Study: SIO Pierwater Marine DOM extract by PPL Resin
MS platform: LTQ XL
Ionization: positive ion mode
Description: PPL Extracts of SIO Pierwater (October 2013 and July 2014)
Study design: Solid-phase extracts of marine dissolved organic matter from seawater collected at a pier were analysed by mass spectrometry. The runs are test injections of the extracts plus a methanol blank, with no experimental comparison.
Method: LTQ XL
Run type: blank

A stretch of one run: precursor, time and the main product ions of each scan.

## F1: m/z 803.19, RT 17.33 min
531.4921 20
589.2992 53
591.3983 60
635.5623 21
651.5811 37
659.3658 20
660.5248 32
668.5436 25
675.4975 72
696.9568 27
715.5294 19
723.1489 22
727.0741 48
743.5558 27
744.5405 38
758.6697 20
760.2519 17
766.6385 20
767.4848 19
770.4301 75
771.5049 67
772.5423 19
773.6113 20
781.2413 33
784.8241 74
785.5658 100
787.0268 19
794.7404 30

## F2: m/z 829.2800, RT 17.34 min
502.5836 37
617.3965 35
637.4800 26
664.5035 22
701.4723 45
727.3536 31
732.0909 62
741.3648 25
744.9118 38
753.1783 51
755.8225 49
757.4357 22
765.6629 58
767.0925 44
769.2462 21
770.5810 23
784.5497 73
785.4174 48
787.7187 23
791.1003 30
792.7740 35
796.7237 66
797.4278 100
807.1440 42
810.3331 61
811.2997 78
817.3085 39
820.6323 29

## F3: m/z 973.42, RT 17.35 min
483.2790 42
548.0881 61
567.2052 46
581.4978 47
624.3475 40
689.7953 35
740.7370 63
752.8216 39
844.6968 62
845.5155 35
858.9924 41
877.8889 45
880.4620 37
897.1771 100
910.4957 39
911.7469 61
914.6911 87
915.7049 35
928.7005 61
930.0186 47
933.0693 89
935.3254 47
940.9169 53
941.6385 89
957.7261 38
962.0015 38
962.7626 63
964.5346 55

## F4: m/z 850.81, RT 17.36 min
268.0997 15
603.4652 23
608.5809 12
629.4847 14
636.3212 15
671.5219 15
676.5242 12
689.4798 19
722.4224 25
723.3516 67
738.7013 16
762.6913 11
775.3862 11
789.7526 11
791.2939 17
793.2220 10
796.2065 32
806.4844 26
807.2805 11
808.0546 14
810.1181 15
813.6204 16
818.2117 54
819.4651 100
823.4700 11
832.5156 24
833.4039 17
835.2935 24

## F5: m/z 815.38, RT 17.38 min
391.3220 11
463.3876 13
495.4028 13
535.7305 10
601.3445 27
603.3708 21
626.4894 12
694.8854 15
700.8924 16
719.9270 11
720.7486 15
727.2023 21
729.5501 52
733.7133 11
738.4182 24
741.0611 21
751.6336 34
754.3248 15
755.5038 16
770.7193 23
772.2648 16
782.7750 47
783.4213 33
785.4578 28
790.2408 26
797.4424 100
799.6288 12
803.1870 31

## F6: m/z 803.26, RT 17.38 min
375.0873 16
461.3465 29
535.2488 15
591.3125 30
601.4025 24
611.1400 23
642.2167 16
675.3862 57
689.5015 25
716.6752 23
717.7586 21
725.2509 16
727.2261 92
738.5677 39
740.7869 28
749.4897 22
750.5232 19
758.4075 26
759.2982 62
763.6808 35
770.9572 79
771.6364 100
781.2957 35
784.8201 65
785.5601 100
786.4249 21
787.8557 20
794.1082 26

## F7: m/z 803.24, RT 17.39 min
392.2861 14
427.1936 19
517.4226 16
523.4799 27
535.8896 15
601.2676 34
615.5834 36
637.4665 13
641.5506 15
671.7578 24
701.7465 28
706.5025 22
722.1454 15
726.9976 35
745.5910 22
758.7314 41
764.4383 25
767.3649 39
770.6309 27
771.5578 95
772.4997 29
782.1332 29
782.9088 19
784.6187 100
785.7015 25
786.4642 46
787.1973 14
794.1625 20

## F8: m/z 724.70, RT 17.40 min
407.3154 13
452.3900 19
469.3225 39
482.9677 16
507.4007 16
512.0768 33
534.3832 14
571.9088 14
596.2921 17
597.1487 94
632.6455 17
648.1304 63
652.5295 16
661.5120 14
664.6574 28
676.0809 15
680.0834 42
681.5004 24
686.1533 54
687.1074 18
688.7715 28
692.4958 100
693.5045 85
705.3964 15
706.4772 37
707.4395 62
708.4836 31
709.7838 23

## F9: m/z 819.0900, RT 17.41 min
292.0986 12
342.9749 10
431.3507 14
586.0497 14
605.2802 18
607.5676 13
658.6822 11
661.5350 14
672.3433 20
677.8502 15
691.4412 26
742.6553 12
745.6269 16
754.9370 11
758.7503 24
760.7684 44
769.6217 10
774.7597 16
775.5050 20
781.2955 17
782.9601 34
783.6303 21
786.1049 40
787.5391 100
800.4178 19
801.3858 88
803.7568 13
809.5630 11

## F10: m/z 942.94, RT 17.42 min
384.6990 27
461.5231 27
505.2421 21
549.5358 29
731.4168 24
754.5438 21
786.9921 39
808.9196 31
815.3341 31
857.1655 27
865.7949 34
869.4052 28
878.8109 72
879.9094 55
883.4709 26
895.0616 22
898.3851 39
899.5803 24
902.1266 25
903.9385 46
906.3942 26
907.3679 28
910.3599 100
911.1044 35
911.7141 46
924.4279 31
925.5428 23
927.6340 29

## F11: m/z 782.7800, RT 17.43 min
375.1389 10
466.5428 10
467.4554 11
542.2830 15
553.0893 13
569.2344 21
570.5306 19
620.7839 12
654.5819 39
685.2503 12
695.7199 15
721.1879 9
723.5070 9
724.5627 12
728.1296 9
732.2047 10
738.1697 39
739.4809 20
744.3563 26
746.4516 39
750.4232 100
751.4564 57
753.4658 17
764.5303 43
765.3694 46
766.8135 14
767.4617 11
773.6763 16

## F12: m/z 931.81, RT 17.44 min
603.3942 44
627.3732 27
652.9288 41
719.0931 69
754.7305 26
777.9813 69
780.0530 27
781.3413 48
785.3344 38
791.7989 53
797.2011 26
803.9662 36
805.0684 29
819.1025 28
857.6435 35
864.8964 36
885.2909 29
886.7537 87
888.0490 70
893.0987 55
895.6464 27
899.4865 100
902.1541 28
910.6276 35
913.4813 78
914.3895 58
916.9918 34
921.6696 43

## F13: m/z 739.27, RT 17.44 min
407.3065 19
527.2155 29
529.2917 18
547.4620 21
549.2181 17
604.1647 18
611.0544 36
611.6565 17
634.5847 24
636.5020 18
662.8314 17
665.5067 18
671.2663 21
677.4694 17
679.4319 17
680.3872 26
694.9500 70
695.6831 20
700.7646 26
703.6109 58
706.8458 65
707.5692 100
709.2021 25
713.4742 18
717.4936 29
720.5026 50
721.4810 35
729.6915 20

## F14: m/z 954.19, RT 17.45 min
600.7948 12
617.6529 20
741.4133 26
749.5205 15
779.7679 27
810.4487 12
819.1541 23
825.6522 21
857.5812 16
872.4139 34
877.7113 28
883.5207 50
890.0869 17
895.7067 29
896.5120 16
899.4843 23
903.6908 40
910.6915 20
921.4828 13
922.5920 100
923.2717 14
925.1404 27
931.6367 49
933.6279 16
935.5402 62
936.5291 37
942.8330 34
945.1096 42

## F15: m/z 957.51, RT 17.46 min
355.3153 16
417.0317 23
569.1597 13
587.6181 18
657.4555 15
666.4255 26
671.0919 15
745.3322 53
828.9445 18
829.6000 30
861.8083 52
881.4410 19
895.2482 13
896.5364 13
898.6066 55
912.5582 56
913.4875 24
919.1562 26
924.7254 30
925.6680 60
926.6725 19
932.8506 21
934.1196 30
937.0882 57
938.3137 45
939.4733 36
941.6252 100
942.6736 13

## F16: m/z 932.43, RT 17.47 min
359.3823 16
493.5799 16
658.4942 19
699.6964 22
720.4422 19
737.5272 15
740.5271 18
769.3340 17
785.2487 25
796.3378 30
803.8790 20
821.4504 19
852.5193 18
855.5604 28
856.3241 16
870.6795 26
872.8289 23
878.6672 15
887.9566 21
888.9020 21
896.4924 27
900.3542 100
914.1844 69
915.1995 21
916.5283 26
920.4432 22
921.2510 14
922.6766 17

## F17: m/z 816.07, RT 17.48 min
460.5056 28
461.2036 20
535.5787 28
545.3886 22
567.3811 48
590.2275 23
624.0591 23
687.6573 44
688.6973 60
712.6650 28
720.4162 19
726.6373 20
729.9164 65
732.6112 19
740.3806 31
742.4268 27
743.7232 19
752.7595 38
765.3129 24
771.6820 57
779.4266 25
783.5648 100
784.6574 26
785.6497 20
797.4918 67
798.3671 45
799.3052 23
805.5468 22

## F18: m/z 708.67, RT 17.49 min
413.4310 16
454.3386 11
507.3101 16
518.2206 10
563.4310 15
589.0919 11
601.7661 17
613.4368 15
622.7958 12
632.3348 27
633.3369 10
644.4920 12
646.7770 11
647.5159 14
648.4578 34
650.7913 26
661.8742 11
664.0233 26
664.7530 18
665.4809 21
672.3012 13
676.5667 100
677.4193 71
690.0252 32
690.6912 10
691.4188 52
692.4932 27
699.5084 20

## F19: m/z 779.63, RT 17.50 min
397.3984 14
507.3617 18
523.2995 24
567.2828 19
626.4545 12
635.5831 13
651.1711 67
652.3608 19
660.4399 16
683.1621 27
691.4625 16
699.5399 28
703.3474 16
715.3431 17
717.2842 21
719.5147 19
729.2003 14
735.2159 36
736.5322 35
741.6409 14
743.4334 30
747.3646 100
749.6140 21
751.4728 12
761.3898 62
762.7126 25
768.1827 12
769.9625 12

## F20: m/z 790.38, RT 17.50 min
467.0475 18
484.4964 19
485.3581 17
573.6528 18
578.2849 20
623.6321 17
639.5858 16
661.7628 36
662.4431 24
670.9448 27
685.5023 24
699.7743 39
710.5369 16
712.6386 18
715.2193 16
717.2185 16
730.6248 29
745.8121 24
747.5157 24
749.3538 25
754.5478 18
757.6194 64
758.3699 45
759.5779 23
771.9604 100
772.8093 33
774.0102 28
781.1353 39

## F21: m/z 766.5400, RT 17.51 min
543.6503 21
552.2324 35
553.1465 23
554.1265 23
554.9321 21
556.1837 18
594.5086 18
605.7638 21
608.1062 18
612.1450 17
647.7187 21
675.3259 25
702.4864 81
704.5722 21
705.6235 20
706.4711 25
707.4860 26
709.4224 24
711.7878 18
730.2783 34
731.7775 21
734.3695 100
735.3480 59
737.4367 29
738.3645 21
748.3229 78
749.6248 92
750.5360 31

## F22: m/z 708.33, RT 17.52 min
317.3266 15
393.8502 19
430.2673 12
479.5218 10
507.2296 13
513.2593 12
559.1491 11
567.1741 11
580.5018 15
600.4183 10
603.4412 13
612.7113 15
631.9893 43
634.8266 13
648.3312 18
650.5009 14
663.5822 13
664.5616 27
669.5901 21
671.7070 17
675.5038 70
676.4467 100
677.3537 17
678.1474 19
686.5208 12
690.2944 73
691.2997 46
692.4984 17

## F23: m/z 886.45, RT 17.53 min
503.2631 20
537.4543 20
646.4291 20
674.3889 64
733.8801 19
754.2469 27
756.9160 19
759.4633 25
768.0308 60
776.7702 19
779.7457 32
781.7570 29
782.4582 28
783.7746 21
788.8799 50
798.7777 19
809.9882 47
822.0914 22
824.3713 33
827.8297 100
847.2256 73
848.1312 49
853.4876 38
854.3807 70
855.2391 24
868.6165 94
869.5562 38
871.0534 39

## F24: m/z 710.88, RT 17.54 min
413.1463 13
414.4238 18
496.3150 20
499.2828 13
520.3220 14
521.3293 24
551.4343 14
582.3922 18
583.4268 14
594.5329 14
609.6115 13
625.4676 18
629.7474 16
634.2900 28
635.2937 23
647.2291 23
649.5614 16
652.0370 13
666.4102 17
667.2328 43
672.3559 31
674.7034 22
678.2735 67
679.5374 100
681.4174 30
692.1815 61
693.4010 57
694.8154 19

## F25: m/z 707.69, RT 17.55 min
317.2615 13
493.2480 29
495.3218 16
505.3277 11
517.2875 11
521.6743 12
579.5135 36
587.5491 16
588.8922 12
603.6793 12
619.2464 11
631.0179 45
633.6260 16
643.7822 10
645.4208 13
647.2714 25
648.8500 32
649.6954 29
658.8775 11
663.3785 44
664.2812 17
665.5173 11
669.4952 23
671.2263 43
675.4509 54
676.5053 60
689.2969 100
690.4560 30

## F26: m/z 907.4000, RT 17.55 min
491.2318 15
565.5205 32
581.5565 16
694.5141 27
695.6929 16
717.2875 16
749.5392 16
751.7075 15
755.8561 16
779.4736 17
800.3399 28
817.5159 16
831.2936 32
839.6606 16
842.6177 14
861.9149 33
866.8664 32
869.6140 29
871.6343 54
874.7930 21
875.5927 71
876.6284 26
885.7599 67
887.0223 18
889.3094 60
890.1042 15
891.2711 100
895.7894 28

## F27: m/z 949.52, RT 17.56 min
527.4492 35
664.6531 52
677.5442 52
699.7012 55
702.7446 38
731.0467 56
733.0878 50
737.0634 82
779.5627 38
788.3579 41
792.1219 46
797.2213 63
821.6050 82
826.7088 48
835.1582 39
864.3586 41
872.8970 60
887.8873 45
889.3689 53
891.8011 41
897.6780 44
905.8957 42
907.6825 95
916.5086 83
917.6740 100
918.8226 43
932.4539 55
933.1834 49

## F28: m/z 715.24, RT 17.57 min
345.2371 23
413.3206 20
459.2117 23
501.2913 29
525.0768 34
581.6678 16
587.4310 31
595.5410 17
597.2487 18
609.4363 20
621.5914 17
638.9439 36
652.7896 26
654.3923 28
655.4244 40
657.1010 26
670.4908 20
671.2488 84
672.6160 20
677.2114 24
679.3409 24
682.4686 50
683.3354 75
685.8687 25
696.6281 25
697.4028 100
698.6050 16
705.8114 19

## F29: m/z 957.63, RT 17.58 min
411.0275 15
465.3909 15
509.3792 18
713.6808 15
745.5668 33
755.7883 27
784.6036 24
804.0466 13
809.5855 13
815.8672 17
819.0682 15
841.2326 17
849.1463 13
893.4891 17
894.8572 33
895.6215 22
896.8006 21
898.8967 46
913.1951 20
913.8132 22
919.5289 38
921.7280 29
925.2695 100
933.1499 21
939.6916 16
941.1158 17
946.6357 25
948.7399 20

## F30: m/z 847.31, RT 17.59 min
470.3212 29
539.6345 22
623.1791 22
632.2059 16
635.4888 50
639.6180 15
643.5346 20
683.5497 22
712.8988 16
725.0704 30
741.3865 19
758.8279 17
761.9927 17
764.4022 38
787.5121 49
789.1241 41
802.9212 35
804.4047 26
808.4291 32
811.4940 44
814.9574 100
815.6500 71
817.5559 29
829.4023 45
830.7536 33
831.3882 41
834.4706 44
836.7453 51

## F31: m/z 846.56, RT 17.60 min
371.1245 20
527.5173 15
547.1270 14
594.8901 12
622.6683 19
632.6574 21
634.6473 26
671.8027 14
683.6313 12
684.4560 21
687.2963 15
728.0405 20
750.2631 16
756.1328 17
770.3904 46
773.5759 16
782.9711 50
784.5987 26
786.5557 20
787.6478 21
788.4854 17
807.8790 15
810.5089 28
814.4727 51
815.3815 61
824.5434 22
828.5147 100
829.4996 36

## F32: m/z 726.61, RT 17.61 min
351.2221 20
447.1697 22
471.2322 40
501.6528 18
512.8371 25
533.0131 18
598.4771 21
599.1157 75
599.8231 24
624.4299 25
635.0038 20
637.8067 23
641.6768 67
650.2347 52
662.6790 32
666.3184 62
667.4687 25
668.3400 18
677.4763 18
682.4645 37
687.9694 28
691.4837 22
694.4249 100
695.3826 79
698.4775 34
708.5989 53
709.6962 46
715.8787 56

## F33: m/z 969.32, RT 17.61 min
439.5182 24
659.8106 21
678.5494 22
689.5316 29
737.7310 36
755.0037 19
765.2873 20
834.9916 21
841.0421 28
850.0174 22
866.4709 23
874.1287 21
877.9148 24
892.6738 50
905.3531 63
906.6956 38
907.6120 29
912.1341 33
924.3380 61
930.5228 74
931.2432 31
937.2876 100
939.9124 29
946.0391 32
950.8828 32
951.7359 52
952.6591 35
960.0395 22

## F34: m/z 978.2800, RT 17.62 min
439.1682 37
461.5452 28
491.3980 27
537.4462 29
568.1657 24
763.8749 37
766.0972 35
796.7652 43
844.5062 37
875.2442 33
882.5321 33
884.6106 29
892.6405 79
901.5530 32
903.6246 34
913.6826 52
930.8115 33
942.1268 100
943.5288 72
945.6272 45
946.7244 63
947.4221 44
952.9075 37
955.9033 35
958.8152 65
961.4549 53
962.1635 93
963.7024 36

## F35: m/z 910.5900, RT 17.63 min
470.3717 17
484.9636 16
623.4561 15
664.4182 37
699.0323 22
720.5136 49
727.7185 23
766.2427 19
776.9948 15
778.6284 36
779.6846 20
782.8655 20
783.5007 28
807.9470 55
814.1068 18
839.5128 23
850.8590 36
851.9334 37
863.6873 18
866.5153 31
868.5606 26
872.5881 31
878.6383 100
889.2766 27
892.8903 29
893.8253 65
895.1785 16
901.0904 25

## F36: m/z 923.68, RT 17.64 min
371.3847 10
407.4183 17
525.4916 11
633.6042 15
638.5950 10
709.1357 30
711.2139 30
783.7382 13
784.3525 17
787.4330 20
795.6435 15
811.1274 18
819.8195 12
838.1613 13
846.9268 44
856.6036 16
861.9355 12
863.6830 17
879.0530 20
880.4398 47
881.2545 19
885.7075 20
891.3276 100
892.6558 21
902.9514 17
905.5245 90
907.3117 19
908.1146 34

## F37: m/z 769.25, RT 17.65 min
435.2835 13
555.3064 17
557.1915 20
564.4145 11
571.4620 13
579.4308 11
612.8378 19
641.4388 12
651.5646 10
655.3339 15
660.7864 10
662.7195 18
670.4040 12
704.2334 11
707.8378 13
710.6575 14
724.4221 25
725.4582 19
726.7484 12
732.4084 23
733.3842 24
736.4949 33
737.5920 100
746.6829 13
750.7286 17
751.4928 54
753.0469 48
759.6320 15

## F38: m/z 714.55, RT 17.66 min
500.3819 21
522.3586 16
546.7377 20
586.9045 18
634.1976 17
637.6058 30
638.4297 25
639.8920 17
642.2631 19
650.9324 17
654.8245 34
655.5930 72
657.0854 30
669.9734 40
670.9330 22
671.5453 17
676.2366 45
678.0816 61
679.5458 21
682.3416 68
683.1376 68
691.7183 27
696.5468 100
697.3721 90
698.7286 49
699.4677 21
702.1323 24
703.6191 18

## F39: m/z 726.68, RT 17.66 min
335.4082 24
336.1337 15
343.1832 24
346.0662 13
414.2334 18
470.0413 17
471.1487 56
514.9619 16
536.0262 18
581.1751 13
598.9255 80
599.5547 18
639.2725 24
640.5045 19
650.1078 31
651.4023 22
665.6041 12
667.5352 19
668.6948 15
683.3940 15
688.4757 17
694.5750 69
695.4518 100
696.7656 22
708.0087 29
708.7529 15
709.6994 43
710.6242 15

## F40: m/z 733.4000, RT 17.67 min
505.4060 17
519.4218 41
528.4526 18
547.9761 16
564.5786 13
605.3341 29
645.3460 18
649.9389 16
651.6332 29
657.2744 53
659.8612 42
669.8522 27
673.5214 15
674.4080 32
676.6523 19
678.8325 17
681.4183 25
689.0794 70
694.9875 22
697.0858 27
700.5507 21
701.4736 100
702.3199 18
710.7531 17
715.5894 50
716.4280 16
722.2419 20
724.8044 14

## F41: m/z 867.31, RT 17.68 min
381.0929 11
403.2095 12
476.6671 13
601.2584 15
645.3190 14
653.4527 26
668.6282 14
705.3482 12
719.8518 12
730.0429 18
738.7057 18
763.8596 23
791.1476 25
792.4434 33
793.1736 24
801.5828 13
803.5316 44
816.7894 15
822.1468 15
823.4677 20
828.0953 19
829.1707 21
831.4924 23
834.6564 35
835.5330 60
845.2253 23
849.5709 100
850.9619 51

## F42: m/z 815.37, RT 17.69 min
315.2048 13
523.4258 12
551.4542 13
567.2806 13
603.2426 17
678.7927 13
687.3054 26
709.0458 22
727.0373 16
729.5996 49
739.1008 30
743.5098 14
750.1467 15
752.5660 13
753.3646 37
770.7654 19
771.5308 18
777.5474 14
779.6882 17
783.3533 100
784.2175 25
790.6922 15
793.4284 40
797.3224 20
797.9831 16
798.7509 53
799.7184 26
807.0887 17

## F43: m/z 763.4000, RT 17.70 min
381.9509 11
443.4368 7
487.4549 7
549.2621 16
551.3138 9
573.1680 15
635.2632 21
645.6235 20
657.0497 8
687.1664 22
688.4976 17
691.0930 8
700.6572 8
701.4231 12
712.5912 10
718.8439 15
719.5590 19
720.5148 9
724.5392 11
727.6584 12
731.2959 100
732.8024 8
735.6304 12
741.3350 12
745.2845 45
747.5385 34
753.8482 20
755.1080 9

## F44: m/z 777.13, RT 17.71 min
345.1961 19
545.6915 34
563.3820 34
565.1735 30
577.3802 23
628.2997 20
633.2811 19
649.4695 28
669.6179 40
675.2719 24
701.0562 29
702.3635 20
703.6852 21
717.5037 22
718.7726 33
719.5334 21
730.9641 18
732.2645 34
733.2041 41
735.5938 35
741.5847 41
744.4964 87
745.6175 100
746.5461 20
747.6396 25
758.4845 55
759.5846 76
760.8901 27

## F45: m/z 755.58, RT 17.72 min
481.1948 15
541.4368 14
543.1382 20
577.2131 13
579.4297 13
623.1575 22
663.4327 12
668.3334 12
677.8717 13
679.0124 50
681.3853 17
682.6888 13
687.6367 21
693.1896 28
695.0037 46
696.0527 13
699.6152 12
711.2943 52
716.8427 18
719.5696 13
723.3470 100
724.5569 47
725.8565 39
737.3386 55
738.5126 13
739.6215 21
740.6459 33
744.8896 19

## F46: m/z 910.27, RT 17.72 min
333.3848 24
437.2081 20
659.5897 24
718.9230 20
734.1546 26
735.6423 25
747.8041 25
779.4968 26
782.6652 50
791.9340 51
841.8990 29
846.3317 27
847.8422 50
854.7025 20
865.5225 63
866.5624 62
867.3882 40
871.6815 40
874.0092 75
877.5096 60
878.7186 50
891.9198 33
892.7599 21
893.6871 100
894.4924 24
898.3713 23
899.3688 31
901.6161 26

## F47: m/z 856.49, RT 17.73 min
366.2333 16
475.2104 23
491.0692 15
555.3296 17
557.4282 23
559.1897 29
644.2691 17
645.3130 21
667.4846 18
721.0651 17
728.6977 28
736.1907 22
744.4684 16
750.5460 19
780.3002 32
792.7502 26
795.8959 15
810.0080 38
811.3740 23
812.4525 26
819.7726 16
824.1639 79
825.0280 41
832.5978 36
833.8635 21
835.1777 26
838.3035 100
839.7701 23

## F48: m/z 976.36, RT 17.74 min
451.4255 41
523.0620 32
626.4258 24
752.4224 28
755.3304 32
776.4413 26
795.0111 48
827.4781 29
829.6442 44
847.4471 50
855.4372 29
867.3741 29
870.3903 61
890.6014 42
900.1416 90
903.6697 30
915.1272 24
919.4686 37
931.1522 34
931.8885 36
940.4941 45
942.2314 62
943.2732 100
944.2241 77
946.1995 84
957.3358 30
958.3693 56
967.8259 27

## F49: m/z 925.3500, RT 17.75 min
484.4668 15
521.6353 19
522.3877 30
533.4207 27
537.2170 18
573.4498 20
614.5013 17
621.5103 15
635.6122 26
697.6348 17
735.3220 41
794.6154 18
816.8116 24
837.7657 20
849.5423 22
856.8475 28
862.8132 30
864.5901 48
867.4768 16
878.7488 17
879.5433 23
887.0273 86
889.3804 40
892.8736 100
893.7134 23
906.9837 44
907.7370 55
913.4153 31

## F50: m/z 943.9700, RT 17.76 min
495.2106 27
547.2567 21
661.5189 25
716.6426 21
721.6595 19
728.2258 16
731.3409 29
732.3200 29
753.5240 17
799.0165 24
822.5816 17
839.0759 25
870.4815 25
874.4780 23
879.8038 20
885.7365 24
893.4404 37
895.2428 31
897.3303 20
905.5308 25
908.5416 35
911.5480 100
912.4568 61
918.9846 19
925.3581 37
926.5687 79
928.1929 40
931.6262 23

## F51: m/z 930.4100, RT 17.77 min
373.4078 19
443.4474 19
471.5520 18
539.4808 32
569.7690 17
658.7495 25
659.5853 30
674.3141 26
715.1169 17
718.6132 20
719.7883 26
741.5805 58
802.4738 20
844.7441 37
853.7415 23
886.4693 38
892.1118 45
893.6013 24
894.8182 22
897.8175 60
898.6879 89
899.5118 37
906.3802 50
907.8980 39
911.7839 100
912.9493 34
919.0367 51
920.1022 32
